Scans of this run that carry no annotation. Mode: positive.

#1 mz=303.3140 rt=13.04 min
(93.0753 100)
(107.0894 83)
(91.0597 65)
(265.0286 38)
(88.0780 37)
(248.9946 35)
(79.0601 30)
(135.1196 24)
(136.1061 22)
(95.0925 17)
(121.1063 16)
(77.0414 16)
(105.0771 16)
(256.2679 15)

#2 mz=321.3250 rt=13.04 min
(248.9964 100)
(265.0292 57)
(281.0605 42)
(81.0751 30)
(95.0897 30)
(250.9827 25)
(93.0749 24)
(249.9972 24)
(207.0387 23)
(109.1057 21)
(266.0274 19)
(79.0602 18)
(69.0762 18)
(83.0885 18)

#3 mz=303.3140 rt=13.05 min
(248.9993 100)
(91.0594 76)
(121.1080 48)
(107.0909 35)
(95.0906 31)
(93.0731 26)
(265.0257 19)
(205.0309 18)
(149.1395 18)
(256.2705 17)
(69.0748 16)
(92.0610 16)
(88.0755 15)
(135.1210 14)

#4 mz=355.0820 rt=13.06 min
(250.9758 100)
(267.0008 42)
(252.9625 38)
(268.9977 29)
(73.0521 25)
(254.9412 22)
(268.0086 21)
(116.0593 16)
(74.0538 15)
(267.0197 10)
(97.0471 10)
(222.9504 9)
(85.0530 8)
(128.1421 8)

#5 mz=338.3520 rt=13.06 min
(83.0896 100)
(95.0901 78)
(93.0744 75)
(81.0737 72)
(97.1058 68)
(107.0898 53)
(69.0740 53)
(97.0689 42)
(79.0574 38)
(135.1225 35)
(121.1058 34)
(109.1058 29)
(100.0808 25)
(111.0855 24)

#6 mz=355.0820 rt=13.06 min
(250.9780 100)
(73.0513 78)
(267.0067 42)
(252.9591 36)
(222.9425 29)
(251.9716 13)
(88.0249 11)
(224.9171 11)
(75.0333 10)
(268.0195 9)
(85.0528 8)
(103.0584 8)
(224.9343 8)
(105.0786 8)

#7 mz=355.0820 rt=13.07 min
(250.9775 100)
(73.0507 91)
(267.0066 47)
(252.9552 46)
(268.0068 18)
(251.9776 17)
(116.0587 14)
(285.0052 13)
(88.0273 12)
(252.9743 12)
(267.0218 12)
(222.9437 12)
(269.0080 10)
(269.9943 9)

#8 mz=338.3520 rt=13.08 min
(83.0903 100)
(95.0898 89)
(97.1059 73)
(93.0745 66)
(69.0736 59)
(107.0902 51)
(81.0743 51)
(79.0585 50)
(121.1074 46)
(97.0697 45)
(135.1221 34)
(100.0792 34)
(91.0588 30)
(111.0847 27)

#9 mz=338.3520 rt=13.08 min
(83.0893 100)
(93.0740 92)
(95.0900 88)
(107.0902 74)
(97.1057 73)
(69.0738 72)
(81.0737 71)
(97.0693 54)
(121.1060 48)
(79.0577 45)
(109.1049 44)
(135.1243 39)
(111.0858 36)
(91.0584 35)

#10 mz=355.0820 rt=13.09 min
(250.9749 100)
(73.0506 89)
(267.0091 79)
(251.9750 35)
(222.9426 35)
(252.9564 31)
(268.0102 20)
(253.9580 15)
(268.9970 13)
(269.9925 11)
(213.1597 9)
(74.0522 8)
(253.0157 7)
(77.0212 7)

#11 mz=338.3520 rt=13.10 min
(83.0898 100)
(95.0898 80)
(81.0735 67)
(93.0738 65)
(97.1061 55)
(107.0906 51)
(69.0745 48)
(79.0580 46)
(97.0699 30)
(121.1058 29)
(135.1217 26)
(109.1065 26)
(111.0857 23)
(100.0801 22)

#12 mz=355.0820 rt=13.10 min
(250.9767 100)
(73.0504 80)
(267.0087 60)
(252.9607 59)
(268.9886 25)
(268.0094 18)
(251.9737 17)
(252.9765 13)
(222.9445 13)
(254.9350 9)
(285.0201 7)
(116.0545 7)
(324.9979 5)
(253.9563 5)

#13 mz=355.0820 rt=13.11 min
(250.9765 100)
(267.0085 67)
(73.0508 62)
(252.9602 41)
(251.9775 24)
(268.0073 16)
(222.9438 10)
(268.9954 9)
(268.9696 8)
(253.9758 7)
(256.9126 7)
(116.0586 6)
(269.0130 6)
(74.0527 5)

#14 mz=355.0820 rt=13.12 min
(250.9764 100)
(73.0514 82)
(267.0091 71)
(252.9620 41)
(269.0042 21)
(251.9754 19)
(222.9441 17)
(268.0095 16)
(253.9574 8)
(268.9868 8)
(116.0584 7)
(74.0534 6)
(254.9348 6)
(268.9798 5)

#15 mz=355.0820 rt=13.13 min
(250.9773 100)
(267.0084 85)
(73.0509 76)
(252.9593 32)
(268.9975 24)
(268.0108 17)
(222.9461 16)
(251.9764 15)
(252.9808 10)
(254.9415 9)
(253.9567 7)
(178.9725 5)
(207.0029 5)
(269.9970 4)

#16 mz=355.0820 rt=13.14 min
(250.9768 100)
(267.0081 80)
(73.0507 76)
(251.9774 26)
(222.9432 23)
(252.9573 23)
(268.9882 19)
(268.0093 19)
(254.9431 12)
(252.9780 12)
(269.0120 10)
(253.9562 7)
(74.0527 7)
(178.9720 6)

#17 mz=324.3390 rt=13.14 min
(324.3368 100)
(86.1009 57)
(156.1445 3)
(87.1050 3)
(140.1130 2)
(84.0847 2)
(142.1286 2)
(112.0812 2)
(267.0215 1)

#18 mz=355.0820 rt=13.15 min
(250.9764 100)
(267.0073 100)
(73.0513 90)
(252.9603 58)
(268.9874 23)
(251.9778 19)
(268.0087 19)
(254.9393 14)
(222.9444 12)
(253.9580 11)
(269.0068 8)
(74.0503 8)
(116.0567 7)
(178.9694 7)

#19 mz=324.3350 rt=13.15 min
(324.3369 100)
(86.1008 55)
(156.1439 3)
(87.1041 2)
(142.1290 2)
(84.0846 2)
(140.1138 2)

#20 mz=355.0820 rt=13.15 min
(250.9776 100)
(267.0091 83)
(73.0510 81)
(252.9625 52)
(268.9912 27)
(251.9765 24)
(268.0083 17)
(253.9597 9)
(222.9424 8)
(254.9388 8)
(178.9711 6)
(207.0038 5)
(269.9877 5)
(240.9531 4)

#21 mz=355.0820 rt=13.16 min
(250.9764 100)
(267.0086 92)
(73.0507 80)
(252.9605 55)
(268.9971 26)
(268.0107 21)
(251.9778 21)
(222.9432 20)
(254.9352 11)
(178.9689 7)
(253.9523 6)
(74.0494 6)
(270.9766 4)
(285.0182 4)

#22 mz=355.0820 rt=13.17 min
(250.9759 100)
(267.0093 77)
(73.0509 65)
(252.9608 43)
(268.9926 35)
(222.9444 19)
(251.9776 19)
(268.0095 14)
(254.9374 9)
(207.0007 7)
(253.9576 6)
(269.9873 4)
(256.9199 4)
(178.9705 4)

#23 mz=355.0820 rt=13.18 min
(250.9764 100)
(73.0505 71)
(267.0085 70)
(252.9574 28)
(251.9772 24)
(268.9915 23)
(222.9454 16)
(268.0072 15)
(253.9674 8)
(207.0046 6)
(254.9319 5)
(224.9245 4)
(254.9534 4)
(116.0593 4)

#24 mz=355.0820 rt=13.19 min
(250.9771 100)
(73.0510 80)
(267.0086 68)
(252.9578 38)
(251.9778 18)
(268.9839 15)
(268.0088 15)
(269.0064 14)
(222.9431 9)
(74.0531 5)
(285.0204 5)
(253.9625 4)
(269.9997 4)
(207.0031 4)

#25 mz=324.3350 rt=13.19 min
(324.3369 100)
(86.1007 49)
(250.9957 3)
(156.1456 3)
(87.1036 2)
(250.9754 2)
(142.1277 2)
(252.9580 2)
(84.0858 2)
(140.1138 1)
(112.0803 1)
(268.9930 1)
(251.9923 1)
(249.9964 1)

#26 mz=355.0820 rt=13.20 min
(250.9762 100)
(267.0080 89)
(73.0510 81)
(252.9613 55)
(268.9968 29)
(251.9780 24)
(268.0108 16)
(222.9446 14)
(178.9752 10)
(207.0069 9)
(253.9598 7)
(254.9389 7)
(74.0513 6)
(270.9750 6)

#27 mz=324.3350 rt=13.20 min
(324.3365 100)
(86.1009 55)
(267.0201 5)
(250.9944 5)
(252.9626 4)
(84.0857 3)
(140.1128 2)
(250.9749 2)
(112.0810 2)
(142.1282 2)
(156.1481 2)
(170.1618 2)
(249.9944 2)
(87.1026 2)

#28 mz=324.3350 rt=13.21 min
(324.3357 100)
(86.1011 40)
(267.0253 5)
(250.9739 4)
(252.9510 4)
(250.9985 4)
(87.1038 3)
(283.0616 2)
(156.1442 2)
(170.1592 2)
(112.0802 2)
(251.9821 2)
(248.9993 2)
(140.1115 2)

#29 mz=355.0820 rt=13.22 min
(250.9762 100)
(267.0081 84)
(73.0508 71)
(252.9623 53)
(268.9949 26)
(251.9781 19)
(268.0078 17)
(222.9447 13)
(253.9556 9)
(254.9377 8)
(74.0517 7)
(270.9697 4)
(269.9852 4)
(207.0047 3)

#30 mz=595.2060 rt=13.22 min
(406.1201 100)
(267.0095 75)
(390.0882 73)
(105.0745 51)
(269.0009 49)
(120.0858 45)
(103.0587 43)
(268.0091 42)
(281.0603 39)
(73.0509 34)
(282.0605 20)
(147.0712 20)
(149.0587 19)
(221.0921 19)

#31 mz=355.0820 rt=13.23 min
(250.9762 100)
(73.0506 76)
(267.0067 71)
(252.9606 37)
(268.9944 25)
(251.9766 22)
(222.9465 16)
(268.0100 13)
(254.9415 7)
(253.9586 6)
(270.9843 5)
(88.0275 4)
(269.9972 4)
(224.9421 3)

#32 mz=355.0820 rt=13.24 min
(250.9763 100)
(267.0097 72)
(73.0510 72)
(252.9613 56)
(268.9911 21)
(251.9770 20)
(268.0071 19)
(222.9449 16)
(269.9926 10)
(253.9531 9)
(269.0138 7)
(254.9311 6)
(313.3396 6)
(74.0515 5)

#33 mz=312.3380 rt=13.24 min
(312.3363 100)
(116.1115 11)
(102.0969 5)
(72.0487 4)
(130.1274 4)
(100.0808 3)
(144.1437 1)
(114.0927 1)
(252.9641 1)
(95.0895 1)
(117.1135 1)
(158.1613 1)
(207.9968 1)
(71.0885 1)

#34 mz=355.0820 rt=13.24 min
(250.9772 100)
(267.0083 91)
(73.0507 71)
(252.9557 37)
(251.9762 28)
(268.9947 25)
(252.9747 25)
(222.9431 16)
(268.0076 15)
(313.3396 9)
(253.9551 7)
(207.0030 6)
(240.9584 6)
(254.9524 5)

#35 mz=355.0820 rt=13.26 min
(250.9771 100)
(73.0508 80)
(267.0096 66)
(252.9635 51)
(313.3403 26)
(251.9781 22)
(268.0042 22)
(268.9909 21)
(222.9453 19)
(269.0096 10)
(74.0497 8)
(254.9460 7)
(253.9571 6)
(269.9869 5)

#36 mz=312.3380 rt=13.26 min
(312.3362 100)
(116.1122 10)
(102.0960 6)
(72.0482 5)
(130.1284 4)
(100.0806 2)
(144.1433 2)
(87.0727 1)
(88.0794 1)
(117.1159 1)
(114.0967 1)

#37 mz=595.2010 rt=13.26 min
(406.1200 100)
(390.0887 75)
(267.0090 56)
(105.0745 52)
(120.0863 46)
(103.0592 43)
(269.0012 35)
(281.0605 32)
(268.0089 30)
(73.0508 24)
(131.0545 18)
(407.1214 17)
(305.9931 17)
(147.0711 16)

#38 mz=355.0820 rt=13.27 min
(250.9767 100)
(267.0082 96)
(73.0511 88)
(313.3397 44)
(252.9591 43)
(268.9911 30)
(251.9788 21)
(268.0132 20)
(222.9454 17)
(314.3464 9)
(178.9679 8)
(253.9556 7)
(285.0210 7)
(254.9352 6)

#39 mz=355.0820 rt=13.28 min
(250.9764 100)
(267.0094 73)
(73.0516 58)
(313.3400 45)
(268.9935 32)
(268.0103 26)
(252.9575 24)
(251.9785 15)
(222.9450 11)
(252.9752 8)
(178.9717 8)
(74.0510 7)
(254.9322 6)
(276.8103 5)

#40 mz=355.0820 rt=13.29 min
(250.9766 100)
(73.0503 72)
(267.0092 72)
(252.9573 29)
(268.9903 27)
(313.3358 26)
(268.0052 25)
(251.9758 20)
(254.9407 18)
(222.9469 11)
(74.0495 8)
(269.9967 8)
(253.9718 7)
(178.9716 6)

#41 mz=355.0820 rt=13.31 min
(73.0506 100)
(250.9773 96)
(267.0072 95)
(252.9613 62)
(222.9443 32)
(268.9936 25)
(313.3405 24)
(251.9778 16)
(254.9411 14)
(268.0035 12)
(312.3467 10)
(88.0266 10)
(207.0061 9)
(116.0595 7)

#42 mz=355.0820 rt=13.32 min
(250.9778 100)
(73.0508 84)
(267.0099 84)
(252.9586 32)
(268.0084 28)
(269.0003 28)
(251.9804 16)
(222.9413 12)
(313.3440 10)
(116.0573 8)
(84.0863 8)
(74.0552 7)
(270.9698 6)
(88.0193 6)

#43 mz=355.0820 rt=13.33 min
(267.0086 100)
(250.9769 89)
(73.0512 80)
(251.9754 33)
(252.9533 26)
(269.0042 18)
(253.9572 17)
(252.9680 15)
(116.0572 14)
(313.3404 14)
(268.9875 14)
(84.0880 13)
(268.0063 13)
(254.9482 13)

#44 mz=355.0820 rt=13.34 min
(250.9780 100)
(267.0086 76)
(73.0515 62)
(252.9585 24)
(313.3343 23)
(268.9883 18)
(251.9783 16)
(222.9421 15)
(88.0247 14)
(267.9942 10)
(254.9259 8)
(269.0075 8)
(116.0543 8)
(268.0049 7)

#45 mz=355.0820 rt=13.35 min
(250.9787 100)
(73.0498 93)
(267.0122 66)
(251.9776 37)
(252.9559 31)
(268.0185 22)
(116.0578 17)
(84.0843 16)
(268.9795 16)
(236.0905 15)
(79.0588 14)
(313.3464 14)
(103.0996 13)
(269.0045 13)

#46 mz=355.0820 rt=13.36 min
(73.0520 100)
(250.9792 78)
(267.0094 77)
(253.9622 28)
(252.9556 28)
(251.9713 24)
(85.0489 23)
(268.9875 21)
(268.0048 20)
(269.9998 16)
(252.9771 15)
(254.9339 12)
(222.9372 11)
(88.0262 11)

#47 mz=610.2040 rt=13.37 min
(267.0087 100)
(281.0609 68)
(221.0922 58)
(355.0815 36)
(147.0710 34)
(268.9933 33)
(400.9975 31)
(73.0509 23)
(149.0509 19)
(268.0083 19)
(326.9769 14)
(265.0304 12)
(282.0603 11)
(356.0824 11)

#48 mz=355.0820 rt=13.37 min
(250.9780 100)
(73.0507 83)
(267.0068 68)
(252.9561 41)
(116.0574 26)
(268.0099 24)
(269.0075 20)
(166.9863 19)
(268.9827 18)
(251.9721 18)
(225.9267 16)
(222.9423 15)
(324.9955 14)
(191.0044 12)

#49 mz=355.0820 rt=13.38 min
(73.0505 100)
(250.9772 65)
(267.0087 56)
(268.9850 24)
(269.0065 24)
(252.9773 21)
(254.9324 19)
(251.9791 17)
(252.9513 15)
(268.0064 13)
(222.9483 12)
(254.9504 12)
(74.0497 11)
(113.0804 11)

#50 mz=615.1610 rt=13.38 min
(615.1581 100)
(467.1130 1)
(269.0037 1)
(270.0030 1)
(223.0905 1)

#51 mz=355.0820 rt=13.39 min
(73.0524 100)
(250.9780 78)
(267.0091 53)
(268.9979 45)
(252.9620 41)
(88.0282 26)
(340.1074 14)
(184.0372 14)
(269.9908 12)
(268.0136 11)
(74.0537 11)
(222.9463 10)
(251.9835 9)
(165.9849 8)

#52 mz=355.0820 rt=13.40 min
(250.9747 100)
(252.9677 67)
(73.0510 54)
(267.0104 38)
(268.0101 23)
(324.3282 19)
(251.9834 19)
(88.0804 15)
(162.1272 14)
(268.9792 14)
(165.9880 14)
(175.0770 12)
(180.9639 12)
(222.9453 11)

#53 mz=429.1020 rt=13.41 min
(230.2574 100)
(415.1611 51)
(147.0677 24)
(212.2444 22)
(73.0511 20)
(149.0509 18)
(416.1683 16)
(231.2632 14)
(324.9921 11)
(207.0380 8)
(326.9774 8)
(213.2444 6)
(151.0430 6)
(83.0935 5)

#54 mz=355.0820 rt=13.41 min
(73.0510 100)
(250.9741 93)
(267.0086 60)
(268.9843 57)
(252.9540 40)
(268.0131 30)
(252.9705 22)
(116.0569 20)
(240.9551 20)
(166.9937 19)
(251.9855 15)
(178.9670 13)
(85.0517 11)
(225.9288 11)

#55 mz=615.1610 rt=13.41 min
(615.1580 100)
(467.1074 1)
(269.0023 1)
(482.1364 1)
(270.0076 1)
(268.0129 1)
(402.9914 1)
(283.0613 1)

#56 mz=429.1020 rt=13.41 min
(230.2547 100)
(415.1638 60)
(147.0690 55)
(212.2433 48)
(73.0499 43)
(416.1652 39)
(207.0367 22)
(149.0517 20)
(81.0737 16)
(231.2585 15)
(422.6862 14)
(341.0324 13)
(95.0919 12)
(401.1404 11)

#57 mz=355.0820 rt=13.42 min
(186.1919 100)
(73.0516 97)
(250.9790 63)
(267.0073 46)
(88.0816 37)
(268.0078 35)
(166.9923 25)
(143.0855 24)
(224.9411 23)
(165.9861 21)
(116.0559 17)
(207.0022 17)
(268.9935 16)
(178.9632 15)

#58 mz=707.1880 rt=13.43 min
(707.1870 100)
(526.1754 4)
(499.1814 3)
(511.1755 3)
(500.1815 2)
(528.1803 1)
(512.1672 1)
(268.0046 1)
(220.1296 1)
(297.0931 1)
(527.1671 1)
(565.3497 1)
(481.1784 1)
(269.0055 1)

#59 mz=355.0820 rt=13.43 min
(186.1940 100)
(250.9729 47)
(73.0503 35)
(116.0561 16)
(267.0134 15)
(252.9626 15)
(268.9978 14)
(143.0750 13)
(88.0823 13)
(102.0962 13)
(248.2319 7)
(147.0754 6)
(268.0079 6)
(95.0864 6)

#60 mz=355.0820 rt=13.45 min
(186.1925 100)
(88.0800 34)
(187.1951 21)
(102.0957 14)
(250.9768 13)
(73.0503 10)
(116.1095 10)
(252.9531 7)
(81.0756 6)
(116.0585 6)
(248.9972 5)
(256.2766 5)
(182.2000 5)
(99.0679 4)

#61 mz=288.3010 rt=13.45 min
(88.0810 100)
(106.0911 96)
(70.0695 43)
(250.9766 23)
(71.0864 18)
(270.2930 13)
(178.9717 12)
(147.0426 12)
(222.9411 8)
(103.0989 7)
(248.9980 7)
(88.1016 6)
(89.0843 6)
(252.9567 6)

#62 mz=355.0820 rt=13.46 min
(186.1927 100)
(88.0799 25)
(102.0966 21)
(187.1974 12)
(95.0912 9)
(116.1136 8)
(252.9532 5)
(250.9790 5)
(269.0073 4)
(73.0496 3)
(228.2361 3)
(267.0052 3)
(74.0670 3)
(109.0901 3)

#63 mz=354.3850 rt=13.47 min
(354.3854 100)
(186.1932 97)
(88.0793 23)
(102.0950 14)
(187.1954 8)
(116.1104 6)
(74.0640 4)
(95.0892 3)
(186.2283 3)
(267.0193 3)
(250.9744 3)
(256.2702 2)
(166.9959 2)
(242.2547 2)

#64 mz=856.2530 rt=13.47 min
(856.2486 100)
(854.2490 3)

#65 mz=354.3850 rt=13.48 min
(186.1923 100)
(354.3853 89)
(102.0964 17)
(88.0807 14)
(187.1958 6)
(250.9728 6)
(116.1121 4)
(267.0145 4)
(95.0900 3)
(81.0759 3)
(312.3362 2)

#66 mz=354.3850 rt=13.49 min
(354.3845 100)
(186.1936 61)
(102.0957 20)
(88.0801 13)
(187.1971 9)
(250.9741 7)
(74.0655 6)
(73.0517 5)
(252.9540 5)
(116.1148 4)
(150.1362 4)
(252.9725 3)
(267.0082 3)
(242.2553 3)

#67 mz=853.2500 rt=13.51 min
(853.2504 100)
(283.0602 1)
(343.0285 1)
(269.0043 1)
(357.0772 1)
(281.0568 1)

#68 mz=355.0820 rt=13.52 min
(186.1946 100)
(73.0486 41)
(267.0025 38)
(88.0772 36)
(250.9770 29)
(102.0973 23)
(116.1124 18)
(132.0910 17)
(165.9892 15)
(268.0011 15)
(209.1150 13)
(313.3384 12)
(77.0425 10)
(111.0715 10)

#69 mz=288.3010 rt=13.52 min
(106.0917 100)
(88.0800 78)
(70.0695 49)
(205.0307 12)
(102.0956 10)
(89.0839 8)
(222.9482 8)
(248.9976 7)
(93.0096 7)
(155.0686 7)
(78.0367 7)
(154.0731 6)
(270.2795 6)
(270.3056 6)

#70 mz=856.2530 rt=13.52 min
(856.2481 100)
(854.2548 3)

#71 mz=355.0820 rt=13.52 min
(186.1916 100)
(267.0089 51)
(88.0247 48)
(250.9803 41)
(268.0042 23)
(73.0521 21)
(102.0948 21)
(184.9343 19)
(88.0811 16)
(269.0024 15)
(284.3101 15)
(251.9829 14)
(130.1255 13)
(290.1402 12)

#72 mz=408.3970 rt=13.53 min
(240.2406 100)
(380.4004 40)
(212.2436 22)
(212.2081 19)
(254.2553 16)
(241.2435 14)
(381.4023 11)
(230.2542 7)
(408.3995 6)
(72.0482 5)
(86.0650 5)
(256.2370 4)
(213.2144 3)
(95.0902 2)

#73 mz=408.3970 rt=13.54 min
(240.2406 100)
(380.4004 48)
(212.2458 22)
(212.2095 21)
(254.2575 15)
(381.4034 14)
(241.2432 11)
(230.2550 10)
(408.3975 8)
(72.0469 4)
(213.2105 4)
(95.0904 4)
(86.0638 4)
(382.4037 3)

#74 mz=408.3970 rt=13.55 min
(240.2405 100)
(380.3999 50)
(212.2446 23)
(254.2569 16)
(241.2445 15)
(212.2082 14)
(408.3946 9)
(381.4051 9)
(230.2553 7)
(86.0653 6)
(114.0590 4)
(72.0485 4)
(256.2367 3)
(95.0907 3)

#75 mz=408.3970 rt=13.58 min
(240.2400 100)
(380.4018 54)
(212.2437 28)
(212.2106 21)
(241.2467 16)
(230.2584 14)
(254.2577 9)
(408.4013 9)
(381.3947 9)
(86.0631 6)
(213.2084 6)
(72.0490 5)
(230.0452 4)
(390.3854 3)

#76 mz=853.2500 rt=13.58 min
(853.2491 100)
(269.0006 1)
(341.0366 1)
(283.0650 1)

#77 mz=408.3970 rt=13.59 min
(240.2414 100)
(380.3998 47)
(381.4055 23)
(212.2075 21)
(254.2559 16)
(212.2468 16)
(230.2554 12)
(86.0631 9)
(408.3934 8)
(256.2319 7)
(268.2431 7)
(366.1849 4)
(95.0904 4)
(241.2524 4)

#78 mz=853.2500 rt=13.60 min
(853.2495 100)
(343.0306 1)
(269.0069 1)
(357.0721 1)

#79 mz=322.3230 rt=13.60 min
(84.0855 100)
(248.9986 40)
(322.3214 20)
(281.0578 19)
(205.0238 18)
(265.0318 12)
(85.0866 12)
(282.0607 11)
(267.0062 11)
(249.9964 9)
(266.0345 8)
(251.9808 5)
(283.0573 4)
(95.0894 4)

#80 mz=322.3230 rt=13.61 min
(84.0850 100)
(322.3212 23)
(248.9967 21)
(265.0304 11)
(281.0615 10)
(250.9888 9)
(267.0194 8)
(249.9993 6)
(205.0226 5)
(191.0072 4)
(250.9687 4)
(275.1405 3)
(207.0456 3)
(266.0323 3)

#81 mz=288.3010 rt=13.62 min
(88.0803 100)
(106.0907 95)
(288.2997 48)
(70.0688 30)
(270.2924 23)
(204.0289 11)
(107.0906 11)
(102.0978 7)
(250.9806 7)
(151.1288 4)
(272.2916 4)
(93.0778 4)
(91.0588 4)
(256.9367 3)

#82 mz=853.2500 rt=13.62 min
(853.2504 100)
(358.0711 1)
(269.0002 1)
(281.0622 1)
(356.0856 1)
(357.0851 1)
(270.9787 1)
(285.0506 1)
(284.0522 1)

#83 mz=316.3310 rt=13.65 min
(88.0807 100)
(106.0903 52)
(91.0575 30)
(316.3344 30)
(70.0687 27)
(85.1069 23)
(213.1214 9)
(102.0991 8)
(189.2175 7)
(204.0913 7)
(272.2970 7)
(244.2661 7)
(256.2614 7)
(262.1181 7)

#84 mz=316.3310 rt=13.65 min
(88.0798 100)
(106.0914 55)
(316.3287 42)
(70.0678 21)
(252.9675 16)
(57.0677 13)
(140.0560 10)
(298.3189 10)
(102.0951 9)
(85.1053 9)
(91.0584 9)
(244.2613 6)
(122.9814 6)
(216.0835 5)

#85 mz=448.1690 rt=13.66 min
(448.1694 100)
(406.1191 25)
(266.9812 21)
(141.9839 19)
(406.1606 13)
(307.0009 10)
(224.9690 10)
(320.0103 9)
(183.9939 7)
(248.9695 6)
(407.1212 6)
(430.1573 4)
(390.0943 4)
(165.9838 3)

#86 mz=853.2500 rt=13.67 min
(853.2502 100)
(281.0605 2)
(230.2071 1)
(283.0554 1)
(284.0614 1)
(342.0330 1)
(344.0262 1)
(282.0521 1)
(504.2559 1)
(270.9985 1)

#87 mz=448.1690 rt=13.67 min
(448.1679 100)
(406.1207 30)
(266.9800 19)
(141.9828 19)
(406.1588 13)
(224.9686 11)
(307.0007 10)
(183.9956 8)
(407.1188 7)
(248.9697 7)
(390.0927 7)
(291.0048 6)
(408.1176 5)
(364.1076 5)

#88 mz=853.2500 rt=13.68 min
(853.2490 100)
(207.0396 1)
(126.0707 1)
(355.0851 1)
(225.0617 1)
(283.0619 1)
(281.0662 1)
(357.0771 1)
(285.0632 1)
(380.2334 1)
(235.1430 1)

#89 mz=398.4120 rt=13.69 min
(230.2566 100)
(212.2456 31)
(231.2597 14)
(95.0910 6)
(213.1931 6)
(213.2508 4)
(212.2062 3)
(109.1052 3)
(81.0741 3)
(79.0546 2)
(135.1254 2)

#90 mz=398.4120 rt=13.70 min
(230.2565 100)
(212.2456 26)
(231.2600 12)
(213.1954 10)
(212.2053 4)
(95.0908 4)
(81.0756 3)
(213.2494 3)
(93.0734 2)
(161.1382 2)

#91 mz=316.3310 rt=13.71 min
(106.0916 100)
(316.3289 77)
(88.0793 71)
(70.0651 28)
(85.1054 27)
(70.0717 21)
(102.0968 15)
(71.0907 14)
(298.3199 14)
(91.0567 12)
(195.1031 8)
(291.2955 8)
(115.0576 7)
(173.0750 7)
